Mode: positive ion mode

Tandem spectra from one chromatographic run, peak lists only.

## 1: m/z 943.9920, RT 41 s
<pre>
155.0697: 12.2
192.8769: 4.6
308.9196: 7.6
376.9234: 10.5
475.9273: 8.4
488.0182: 14.3
493.7440: 5.1
596.7166: 7.2
623.0042: 12.2
658.7723: 8.0
677.1196: 5.9
738.5489: 8.9
779.9033: 5.9
943.9981: 100.0
</pre>

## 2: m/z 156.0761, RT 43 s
<pre>
74.9246: 9.4
98.9717: 6.8
99.0528: 5.3
114.9668: 7.7
117.9338: 5.3
124.0504: 4.7
124.9983: 5.6
129.0541: 6.8
129.9860: 5.3
132.9608: 9.7
150.9683: 13.3
154.0329: 13.0
156.0787: 100.0
</pre>

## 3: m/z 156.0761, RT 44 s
<pre>
95.0894: 8.8
111.9853: 5.6
113.9606: 14.6
118.9347: 3.5
122.9956: 10.2
124.0490: 5.3
125.0484: 10.8
126.9968: 7.9
127.0708: 5.3
131.9697: 6.1
133.9639: 7.6
137.0920: 6.7
141.0518: 20.8
150.9713: 4.1
156.0757: 100.0
</pre>

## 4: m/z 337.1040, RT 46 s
<pre>
99.9844: 8.4
125.0280: 9.1
151.0953: 8.4
159.1028: 5.9
173.0058: 3.8
176.0277: 9.4
244.9673: 7.3
282.9676: 9.4
317.1585: 5.9
324.8893: 6.6
335.2163: 3.8
337.1077: 100.0
</pre>

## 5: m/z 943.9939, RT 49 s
<pre>
322.8676: 8.4
383.9457: 8.4
423.7808: 6.5
468.8963: 6.1
494.7939: 10.0
598.9384: 6.9
651.7552: 4.6
678.9760: 5.0
680.6387: 6.5
737.4653: 8.4
746.5800: 6.9
816.5981: 7.3
838.7031: 10.0
847.8325: 8.8
943.9908: 100.0
</pre>

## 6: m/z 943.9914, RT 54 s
<pre>
160.9891: 5.2
246.9667: 4.5
584.8381: 4.2
644.6459: 7.3
688.7356: 5.5
725.4167: 4.5
745.6714: 6.1
788.5242: 3.9
800.1474: 5.2
889.3840: 7.9
902.4914: 6.1
937.6943: 7.0
943.9928: 100.0
</pre>

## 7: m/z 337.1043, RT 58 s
<pre>
116.9856: 6.1
181.1042: 4.7
201.0191: 6.1
240.9953: 4.4
254.9552: 7.8
261.0383: 9.2
262.1097: 16.3
263.0988: 17.6
308.1614: 10.5
319.1409: 5.1
331.2140: 12.9
337.1050: 100.0
</pre>

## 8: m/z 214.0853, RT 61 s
<pre>
107.0452: 7.9
123.0797: 12.6
143.9616: 6.7
150.9723: 14.2
169.9780: 5.1
170.0558: 17.8
174.9506: 9.1
182.0598: 8.7
184.0793: 9.5
191.9783: 6.7
202.0398: 4.7
210.9789: 8.3
212.0676: 24.5
214.0838: 100.0
</pre>

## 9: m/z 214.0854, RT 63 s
<pre>
84.9587: 4.7
107.0838: 4.9
129.0667: 3.3
143.9978: 12.4
155.1044: 4.9
169.1207: 5.1
171.0242: 3.1
173.9786: 7.3
179.1064: 4.3
179.1298: 5.5
184.0387: 5.5
186.0499: 14.1
186.0872: 2.4
214.0869: 100.0
</pre>

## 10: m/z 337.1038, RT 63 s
<pre>
155.0677: 11.5
192.9350: 9.6
234.0342: 17.4
237.1024: 8.7
310.0511: 11.9
313.1984: 11.0
315.1489: 6.9
337.1023: 100.0
</pre>

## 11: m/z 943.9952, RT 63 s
<pre>
355.9477: 9.6
437.9843: 4.8
454.8406: 8.3
504.8098: 7.9
544.7365: 9.6
546.7307: 4.8
656.2725: 6.6
940.9513: 8.3
943.9894: 100.0
</pre>

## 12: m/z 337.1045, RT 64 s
<pre>
189.0035: 6.7
200.9505: 8.5
238.0223: 4.1
240.9163: 3.8
266.9117: 6.7
273.0283: 5.3
275.1228: 4.1
279.1925: 5.6
281.0374: 10.2
334.2898: 3.5
335.1773: 12.3
337.1043: 100.0
</pre>

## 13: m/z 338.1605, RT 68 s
<pre>
96.0917: 4.2
124.0924: 3.4
134.0798: 4.3
146.0976: 3.0
148.1134: 4.2
152.1096: 4.7
155.9840: 3.2
156.0817: 2.9
164.0808: 4.6
164.1086: 4.6
172.1049: 3.2
174.0910: 4.2
175.0964: 3.7
176.1035: 5.3
178.0227: 4.0
178.0862: 3.0
189.1078: 5.5
202.1136: 3.4
204.1013: 2.7
205.1042: 3.2
217.1059: 4.7
229.1092: 7.2
230.1102: 8.5
246.1066: 4.4
258.1481: 8.8
259.1533: 6.0
275.1210: 3.0
276.1640: 7.5
278.1648: 4.3
279.2246: 3.0
283.0449: 2.9
286.9710: 4.4
292.9105: 3.6
293.8896: 6.2
320.1508: 4.2
338.1588: 100.0
</pre>

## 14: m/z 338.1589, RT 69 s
<pre>
97.0274: 4.0
123.1003: 3.8
131.0699: 4.5
134.0793: 5.7
134.1013: 4.6
146.0956: 3.8
152.1052: 2.5
164.1074: 13.1
165.1117: 2.6
174.1259: 4.5
176.0977: 2.4
185.1087: 3.1
188.1022: 2.8
204.1070: 4.2
220.1343: 2.8
223.0867: 2.5
225.1176: 3.3
228.1049: 2.4
229.1125: 2.5
239.0640: 2.5
249.1608: 2.6
258.1485: 7.1
276.1593: 12.4
282.9499: 1.7
294.1597: 5.3
302.1432: 3.5
320.1302: 2.9
321.1781: 3.2
326.9705: 2.5
338.1609: 100.0
</pre>

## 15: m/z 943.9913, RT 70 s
<pre>
242.7871: 6.7
251.0660: 11.0
268.8094: 10.2
314.9733: 5.9
342.8701: 7.9
492.8919: 5.9
510.8836: 11.4
544.7750: 6.3
579.8108: 5.9
620.7827: 7.9
639.7761: 9.4
652.7218: 9.1
662.7074: 7.1
700.7258: 8.7
729.2528: 6.3
778.6013: 7.5
804.9224: 9.1
806.9028: 7.1
930.5839: 6.7
943.9952: 100.0
</pre>

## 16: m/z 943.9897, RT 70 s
<pre>
80.9475: 7.4
129.0522: 9.4
218.0767: 6.7
314.9135: 5.7
341.8858: 7.7
344.9598: 8.4
367.2068: 7.7
480.9569: 5.0
540.6511: 5.3
632.5560: 7.0
703.6631: 5.3
726.8470: 5.0
791.7568: 6.0
829.9026: 7.7
835.4529: 4.0
936.1826: 5.7
943.9911: 100.0
</pre>

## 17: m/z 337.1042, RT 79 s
<pre>
87.0570: 4.2
135.0738: 2.9
141.0354: 4.4
162.9794: 3.1
173.0376: 4.2
181.1197: 5.3
215.0510: 3.7
230.0254: 4.0
237.1067: 4.4
253.0110: 4.8
259.0469: 4.4
260.9343: 3.5
277.1369: 6.4
293.9811: 3.3
299.0017: 2.6
300.0205: 2.9
302.9473: 3.5
313.2022: 4.0
318.8514: 2.4
331.2172: 3.3
335.1776: 2.9
337.1024: 100.0
</pre>

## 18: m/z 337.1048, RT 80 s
<pre>
189.1692: 5.3
215.1362: 8.0
224.1078: 8.3
232.0511: 5.9
298.9157: 7.1
309.0559: 8.9
330.9885: 5.6
335.2178: 5.0
337.1029: 100.0
</pre>

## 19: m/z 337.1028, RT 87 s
<pre>
156.0256: 4.5
170.0058: 8.1
179.1027: 4.7
231.1185: 4.3
235.0488: 4.5
237.1064: 4.3
252.0141: 3.9
269.9196: 5.1
270.0631: 4.5
270.2932: 2.4
279.1928: 2.6
295.0027: 5.5
315.8703: 5.7
331.2148: 7.1
333.0064: 3.2
337.1024: 100.0
</pre>

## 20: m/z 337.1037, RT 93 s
<pre>
150.8933: 8.2
197.0105: 9.3
209.9654: 6.4
260.9568: 9.6
284.8249: 4.6
294.9236: 12.5
329.8669: 5.4
330.9322: 6.1
331.2064: 6.1
337.1066: 100.0
</pre>

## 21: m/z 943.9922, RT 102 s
<pre>
146.0601: 7.1
181.0765: 11.0
278.1529: 14.2
307.0734: 4.7
356.6844: 6.7
366.8001: 9.4
390.8992: 9.1
408.8479: 9.4
452.7968: 5.9
457.0000: 8.3
586.8279: 5.5
643.7596: 7.5
644.0106: 6.3
647.7545: 6.3
648.4134: 9.4
663.7741: 8.3
755.8373: 8.7
848.4000: 4.7
940.9912: 5.5
943.9916: 100.0
</pre>

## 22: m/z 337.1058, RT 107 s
<pre>
108.8793: 8.5
175.1161: 4.1
194.9874: 7.6
203.0553: 6.0
214.9682: 6.0
221.0411: 5.3
288.8539: 8.2
294.1345: 5.7
312.0960: 7.9
316.9671: 6.9
335.0829: 6.0
335.1751: 6.0
337.1015: 100.0
</pre>

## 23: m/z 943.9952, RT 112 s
<pre>
235.1249: 6.7
279.1596: 6.1
438.7854: 6.1
464.8076: 6.1
470.7084: 4.3
494.8103: 6.4
500.8032: 4.9
524.8113: 3.2
544.8036: 3.2
546.6926: 4.9
577.8300: 5.5
589.1682: 5.5
712.8558: 4.3
725.6232: 5.5
746.4092: 6.1
821.9305: 3.5
849.7238: 5.2
881.9835: 4.6
931.3299: 6.4
940.4109: 3.8
943.9833: 100.0
</pre>

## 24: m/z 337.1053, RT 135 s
<pre>
84.9564: 4.1
88.0383: 3.7
95.0613: 6.0
165.0811: 5.0
168.0444: 7.5
182.0557: 5.6
199.0717: 6.2
212.0624: 2.8
218.0172: 3.7
239.0335: 6.7
259.0402: 6.9
266.0867: 3.4
275.0218: 5.0
275.2704: 3.2
296.1033: 6.5
302.1355: 6.2
328.0878: 4.7
337.1034: 100.0
</pre>

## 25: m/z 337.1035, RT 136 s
<pre>
174.0160: 5.6
176.0090: 8.6
207.9516: 9.0
218.9675: 8.3
241.0065: 13.5
253.1070: 4.1
278.1300: 9.8
279.0835: 7.5
291.1093: 8.6
310.0616: 6.8
316.9500: 6.4
320.9691: 10.9
321.8239: 6.0
335.1422: 6.4
337.1049: 100.0
</pre>

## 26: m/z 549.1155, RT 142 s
<pre>
108.0439: 5.9
124.0871: 21.1
156.0116: 16.1
186.0323: 6.4
204.0441: 25.0
213.1125: 3.3
279.0907: 100.0
280.0915: 8.2
281.0918: 4.1
</pre>

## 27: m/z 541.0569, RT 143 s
<pre>
108.0420: 11.6
116.0256: 5.2
156.0111: 53.6
271.0316: 100.0
272.0372: 7.9
273.0219: 4.2
</pre>

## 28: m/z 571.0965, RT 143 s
<pre>
107.0566: 4.3
157.0095: 5.2
182.8786: 5.4
185.0493: 4.1
237.0277: 4.9
254.0885: 4.3
272.0068: 9.1
293.0128: 12.8
294.0141: 3.1
295.0104: 3.1
296.0724: 4.9
301.0717: 100.0
302.0768: 18.1
303.0712: 8.5
363.0089: 3.1
364.0205: 3.3
365.0139: 4.3
418.9733: 3.1
424.0312: 4.7
454.9343: 4.7
520.0106: 7.0
</pre>

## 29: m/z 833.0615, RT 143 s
<pre>
156.0147: 6.3
279.0982: 3.6
290.0099: 4.1
293.0132: 100.0
294.0186: 13.9
295.0188: 4.8
297.0127: 3.1
311.0270: 3.2
344.9965: 6.9
404.9664: 3.1
563.0266: 3.9
564.0486: 3.0
597.0090: 14.9
</pre>

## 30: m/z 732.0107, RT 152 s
<pre>
79.0167: 3.8
108.0431: 18.3
130.0169: 5.2
156.0105: 53.7
167.9610: 3.2
185.9708: 4.9
213.9830: 3.6
224.0165: 5.2
231.9919: 5.6
250.0059: 9.1
259.0508: 6.3
285.0195: 100.0
286.0235: 9.5
287.0174: 43.7
312.9962: 11.0
313.9987: 4.6
322.9648: 15.1
324.9623: 3.5
340.9811: 22.8
342.9718: 8.0
358.9883: 51.7
360.9861: 17.9
362.9859: 3.4
376.9980: 56.3
378.0032: 4.1
378.9568: 4.0
378.9946: 27.8
380.0004: 3.9
447.0040: 5.1
608.9884: 5.3
624.9893: 41.5
625.9912: 12.4
626.2352: 3.6
626.9909: 25.6
627.9973: 9.9
628.9850: 11.8
</pre>
